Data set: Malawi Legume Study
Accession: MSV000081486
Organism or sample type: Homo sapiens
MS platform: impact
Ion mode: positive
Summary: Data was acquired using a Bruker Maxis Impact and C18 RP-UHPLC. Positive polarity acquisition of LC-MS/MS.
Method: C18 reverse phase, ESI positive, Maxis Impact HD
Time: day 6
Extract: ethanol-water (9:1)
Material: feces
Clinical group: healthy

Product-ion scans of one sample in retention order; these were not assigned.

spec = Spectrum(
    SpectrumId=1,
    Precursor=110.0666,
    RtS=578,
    msms=[(106.0168, 100), (98.8560, 49), (93.0447, 29)]
)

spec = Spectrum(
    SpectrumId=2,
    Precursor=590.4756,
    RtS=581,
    msms=[(587.5488, 100), (588.5546, 39), (590.4750, 39), (588.3871, 24), (588.8971, 16), (158.9622, 8), (352.8957, 6), (238.1320, 6), (457.3603, 6), (90.9778, 6)]
)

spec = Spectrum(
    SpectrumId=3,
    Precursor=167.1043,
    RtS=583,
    msms=[(124.0866, 100), (125.0869, 15), (149.0768, 6), (125.0679, 5), (148.0868, 4), (83.0630, 3)]
)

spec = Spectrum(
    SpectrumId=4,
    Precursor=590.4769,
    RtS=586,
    msms=[(587.5449, 100), (590.4734, 63), (588.5358, 41), (235.9565, 13), (368.9514, 12), (587.4699, 10), (588.4783, 10), (148.0079, 9), (190.0188, 9), (588.3837, 9)]
)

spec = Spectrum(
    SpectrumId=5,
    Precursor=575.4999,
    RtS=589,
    msms=[(575.5026, 100), (573.3617, 46), (573.2839, 17), (101.0709, 14), (374.1340, 11), (573.4893, 11), (90.9769, 11), (573.4348, 11), (134.0262, 10), (557.4515, 10)]
)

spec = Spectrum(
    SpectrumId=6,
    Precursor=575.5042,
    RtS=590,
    msms=[(575.5027, 100), (573.3633, 33), (337.1017, 22), (226.9496, 17), (213.9788, 16), (195.9705, 14), (301.0101, 13), (271.1443, 13), (263.1264, 11), (216.9206, 10)]
)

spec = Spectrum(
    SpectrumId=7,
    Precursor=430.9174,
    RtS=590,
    msms=[(226.9525, 100), (429.3154, 43), (90.9760, 41), (158.9643, 32), (428.3012, 31), (429.2820, 30), (365.1423, 19), (362.1899, 12), (428.2003, 12), (162.0457, 12)]
)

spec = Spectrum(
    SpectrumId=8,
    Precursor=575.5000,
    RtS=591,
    msms=[(575.5030, 100), (573.3650, 34), (573.2905, 18), (573.5019, 15), (573.4287, 9), (369.0043, 9), (101.0716, 9), (226.9463, 7), (192.0804, 7), (388.8738, 7)]
)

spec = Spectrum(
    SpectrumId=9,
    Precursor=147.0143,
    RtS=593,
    msms=[(123.9642, 100), (133.9606, 14), (122.9708, 4), (121.9655, 4)]
)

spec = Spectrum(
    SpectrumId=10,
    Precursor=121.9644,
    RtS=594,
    msms=[(121.9657, 100), (107.0716, 3), (83.0599, 2), (95.0501, 2)]
)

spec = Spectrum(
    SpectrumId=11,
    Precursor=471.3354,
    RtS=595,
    msms=[(337.1077, 100), (338.1063, 96), (190.0266, 93), (303.1391, 81), (181.0856, 67), (233.0293, 63), (193.9783, 59), (237.1165, 59), (237.9791, 56), (469.2378, 56)]
)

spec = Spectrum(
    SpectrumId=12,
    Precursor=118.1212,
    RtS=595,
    msms=[(118.1211, 100), (100.1119, 17)]
)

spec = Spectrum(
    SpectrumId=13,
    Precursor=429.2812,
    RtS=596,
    msms=[(427.3020, 100), (226.9495, 83), (90.9770, 19), (233.0278, 16), (216.9188, 16), (195.1007, 11), (158.9661, 11), (358.9399, 9), (237.9245, 8), (427.2299, 7)]
)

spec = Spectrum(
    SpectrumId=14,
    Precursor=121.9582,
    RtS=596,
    msms=[(88.0882, 100), (82.0664, 92), (120.0864, 86), (103.9575, 70)]
)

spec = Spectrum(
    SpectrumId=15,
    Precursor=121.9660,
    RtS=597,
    msms=[(121.9661, 100), (95.0513, 4), (103.9571, 3), (106.0683, 2), (82.0508, 2), (83.0610, 2)]
)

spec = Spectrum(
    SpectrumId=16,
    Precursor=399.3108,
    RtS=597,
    msms=[(399.3088, 100), (339.1064, 7), (397.3205, 6), (337.2669, 6), (255.1292, 6), (377.0102, 5), (148.0074, 5), (164.1058, 5), (397.1863, 5), (158.9631, 5)]
)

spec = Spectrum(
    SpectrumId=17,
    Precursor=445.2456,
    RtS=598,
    msms=[(443.3369, 100), (389.1721, 15), (399.2330, 15), (226.9574, 11), (110.0377, 10), (333.1045, 10), (341.2920, 9), (140.0615, 9), (187.0389, 9), (90.9789, 8)]
)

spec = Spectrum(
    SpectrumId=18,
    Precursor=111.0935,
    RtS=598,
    msms=[(111.0908, 100), (98.0053, 7)]
)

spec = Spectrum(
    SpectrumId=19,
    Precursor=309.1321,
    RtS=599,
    msms=[(309.1290, 100), (307.1557, 32), (175.0285, 11), (181.0119, 11), (151.0988, 9), (221.1155, 9), (84.0916, 8), (195.9700, 8), (193.0838, 7), (307.1107, 7)]
)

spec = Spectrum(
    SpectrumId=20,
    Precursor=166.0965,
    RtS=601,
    msms=[(166.0974, 100), (124.0867, 99), (125.0729, 10), (84.0448, 3)]
)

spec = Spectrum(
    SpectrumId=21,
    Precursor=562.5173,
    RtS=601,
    msms=[(559.3851, 100), (562.5092, 94), (560.3890, 47), (560.5238, 45), (559.5137, 37), (294.9605, 19), (559.8663, 19), (535.5500, 16), (515.3210, 14), (385.2549, 13)]
)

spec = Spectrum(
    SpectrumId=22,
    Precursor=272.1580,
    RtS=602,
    msms=[(230.1378, 100), (213.1141, 46), (148.0860, 45), (124.0880, 40), (231.0969, 27), (190.1227, 19), (190.0975, 18), (149.0620, 17), (230.1043, 16), (256.1177, 16)]
)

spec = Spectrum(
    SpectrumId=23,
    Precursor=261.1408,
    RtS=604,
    msms=[(90.9783, 100), (126.0215, 45), (158.9610, 39), (161.1035, 37), (215.9889, 37), (147.9899, 33), (202.1328, 31), (132.9953, 28), (138.1067, 28), (259.1747, 26)]
)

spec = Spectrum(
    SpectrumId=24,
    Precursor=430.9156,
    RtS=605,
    msms=[(226.9496, 100), (429.2781, 24), (429.3108, 22), (90.9741, 21), (158.9634, 21), (428.3106, 15), (121.9470, 6), (362.9278, 6), (299.2057, 6), (87.9777, 5)]
)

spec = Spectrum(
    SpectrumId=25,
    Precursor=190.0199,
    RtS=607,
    msms=[(104.0064, 100), (87.9763, 41), (105.0031, 23), (122.0207, 14), (125.0706, 14), (136.0887, 11), (165.9846, 11), (140.9906, 8), (123.0143, 8), (147.9964, 8)]
)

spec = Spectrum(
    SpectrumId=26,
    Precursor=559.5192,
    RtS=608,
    msms=[(559.5195, 100), (226.9501, 19), (87.0436, 18), (515.3246, 12), (158.9591, 10), (422.9682, 9), (557.5014, 8), (557.3904, 7), (516.3229, 7), (557.3566, 7)]
)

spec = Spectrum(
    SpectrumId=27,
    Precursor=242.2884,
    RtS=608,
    msms=[(173.9906, 100), (175.0365, 80), (106.9498, 77), (87.9773, 66), (90.9757, 66), (108.0680, 66), (156.9874, 66), (158.9633, 66), (174.0130, 66), (152.9595, 60)]
)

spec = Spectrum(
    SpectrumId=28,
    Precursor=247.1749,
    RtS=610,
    msms=[(124.0867, 100), (148.0862, 12), (206.1434, 8), (165.1173, 4), (208.1226, 3), (229.1451, 3), (125.0891, 3), (148.0378, 3), (180.0138, 3), (187.1003, 3)]
)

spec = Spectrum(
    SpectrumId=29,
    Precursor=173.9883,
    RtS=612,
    msms=[(173.9865, 100), (79.0959, 53), (123.0919, 41), (131.0767, 39)]
)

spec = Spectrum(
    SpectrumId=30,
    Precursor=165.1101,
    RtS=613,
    msms=[(124.0868, 100), (165.1120, 54), (125.0798, 9), (123.0886, 8), (148.0905, 7), (83.0598, 6), (125.1110, 4), (107.0632, 4), (136.0740, 4), (147.0945, 3)]
)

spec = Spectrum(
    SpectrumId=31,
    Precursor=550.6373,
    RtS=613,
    msms=[(298.3464, 100), (368.9532, 100), (299.3441, 98), (530.3550, 96), (548.3541, 96), (158.9620, 91), (465.2831, 89), (408.9363, 87), (181.0808, 82), (133.0826, 80)]
)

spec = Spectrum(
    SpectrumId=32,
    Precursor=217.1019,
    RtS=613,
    msms=[(80.9479, 100), (90.9766, 74), (136.0891, 22), (176.0919, 15), (138.1013, 14), (148.9778, 14), (147.0942, 11), (176.1333, 11), (186.1085, 11), (200.1307, 11)]
)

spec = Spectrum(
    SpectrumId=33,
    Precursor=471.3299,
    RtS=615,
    msms=[(471.3323, 100), (337.1016, 33), (147.0143, 13), (200.9511, 13), (336.9480, 12), (338.1071, 11), (221.1115, 11), (277.2212, 10), (300.9977, 10), (133.0959, 10)]
)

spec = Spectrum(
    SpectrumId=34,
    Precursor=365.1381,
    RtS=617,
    msms=[(365.1350, 100), (90.9772, 10), (226.9510, 10), (158.9605, 7), (162.9997, 3), (363.1764, 3), (230.9859, 2), (181.9664, 2), (363.1370, 1), (279.2963, 1)]
)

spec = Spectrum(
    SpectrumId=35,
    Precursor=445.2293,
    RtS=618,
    msms=[(445.2358, 100), (443.3316, 38), (443.2508, 9), (213.9809, 9), (399.2386, 9), (443.2152, 9), (195.9709, 7), (101.0629, 7), (123.0415, 7), (331.9456, 6)]
)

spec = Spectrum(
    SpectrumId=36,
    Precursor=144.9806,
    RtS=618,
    msms=[(121.9658, 100), (144.9817, 25), (131.9606, 10), (123.9673, 6)]
)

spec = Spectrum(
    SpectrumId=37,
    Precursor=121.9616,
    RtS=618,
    msms=[(121.9650, 100), (107.0737, 8)]
)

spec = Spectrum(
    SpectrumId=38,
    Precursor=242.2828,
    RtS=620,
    msms=[(242.2832, 100), (90.9797, 13), (107.9665, 11), (184.0585, 9), (202.1289, 8), (175.0310, 8), (184.0813, 8), (195.9754, 7), (85.9942, 6), (106.9551, 6)]
)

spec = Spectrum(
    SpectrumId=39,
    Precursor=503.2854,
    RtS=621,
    msms=[(503.2790, 100), (501.3411, 25), (337.1048, 20), (457.2677, 18), (233.0278, 18), (399.2248, 12), (237.9812, 12), (365.1205, 11), (501.2623, 10), (295.1546, 9)]
)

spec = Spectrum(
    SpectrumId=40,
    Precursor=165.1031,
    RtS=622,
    msms=[(124.0861, 100), (148.0872, 35), (84.0443, 10), (125.0773, 10), (107.0607, 4), (84.0593, 4), (123.0557, 4), (124.0582, 4), (122.0944, 4), (81.0411, 3)]
)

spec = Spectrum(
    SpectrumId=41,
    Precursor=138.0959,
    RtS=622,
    msms=[(77.0368, 100), (120.0565, 90), (109.0744, 66), (121.0734, 66)]
)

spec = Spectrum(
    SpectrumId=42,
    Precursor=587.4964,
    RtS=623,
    msms=[(587.5033, 100), (226.9528, 31), (195.9689, 25), (191.0147, 24), (301.2095, 20), (336.9102, 17), (585.5023, 16), (101.0985, 16), (202.9695, 16), (147.0118, 14)]
)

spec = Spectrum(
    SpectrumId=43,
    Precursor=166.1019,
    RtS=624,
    msms=[(124.0873, 100), (125.0845, 14), (84.0484, 9), (123.0926, 9), (148.0888, 7), (83.0628, 6), (107.0619, 3), (122.0819, 3)]
)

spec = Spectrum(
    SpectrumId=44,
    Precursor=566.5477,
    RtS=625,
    msms=[(548.5404, 100), (264.2678, 90), (226.9515, 29), (549.5492, 22), (550.5490, 13), (236.2369, 11), (282.2761, 10), (430.9136, 9), (362.9178, 8), (563.3734, 8)]
)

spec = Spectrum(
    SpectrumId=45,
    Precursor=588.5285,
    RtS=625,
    msms=[(263.9580, 100), (226.9489, 94), (90.9769, 63), (235.9673, 56), (170.0273, 51), (565.9581, 45), (282.2794, 44), (335.2079, 44), (496.9043, 44), (129.1000, 41)]
)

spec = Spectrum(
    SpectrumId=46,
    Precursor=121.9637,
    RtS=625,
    msms=[(121.9661, 100), (83.0609, 10), (98.9513, 6)]
)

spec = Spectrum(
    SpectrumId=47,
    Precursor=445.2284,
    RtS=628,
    msms=[(443.3341, 100), (331.9380, 18), (443.2142, 17), (399.2359, 14), (179.0732, 14), (341.1888, 13), (443.2663, 12), (226.9558, 11), (345.1799, 11), (263.9546, 10)]
)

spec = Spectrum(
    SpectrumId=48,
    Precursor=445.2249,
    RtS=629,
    msms=[(443.3359, 100), (443.2927, 37), (331.9387, 30), (263.9598, 26), (443.2238, 13), (399.9419, 12), (195.9683, 12), (226.9484, 12), (233.0240, 12), (399.2360, 11)]
)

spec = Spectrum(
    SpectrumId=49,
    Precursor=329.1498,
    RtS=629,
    msms=[(90.9763, 100), (191.0158, 66), (137.0553, 44), (283.1551, 39), (327.1769, 34), (158.9645, 30), (327.3887, 26), (268.2757, 25), (318.3324, 25), (239.1002, 23)]
)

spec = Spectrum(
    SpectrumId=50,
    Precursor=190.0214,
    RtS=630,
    msms=[(104.0081, 100), (87.9761, 41), (122.0166, 16), (123.0746, 13), (147.0113, 13), (147.0896, 11), (148.0777, 10), (160.0880, 8), (190.0238, 8), (107.0607, 7)]
)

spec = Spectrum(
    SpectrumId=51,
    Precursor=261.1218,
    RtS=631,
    msms=[(90.9762, 100), (192.0098, 87), (160.1142, 45), (203.1137, 42), (126.0125, 38), (176.1186, 34), (87.9741, 32), (137.0231, 30), (204.1710, 30), (218.1294, 28)]
)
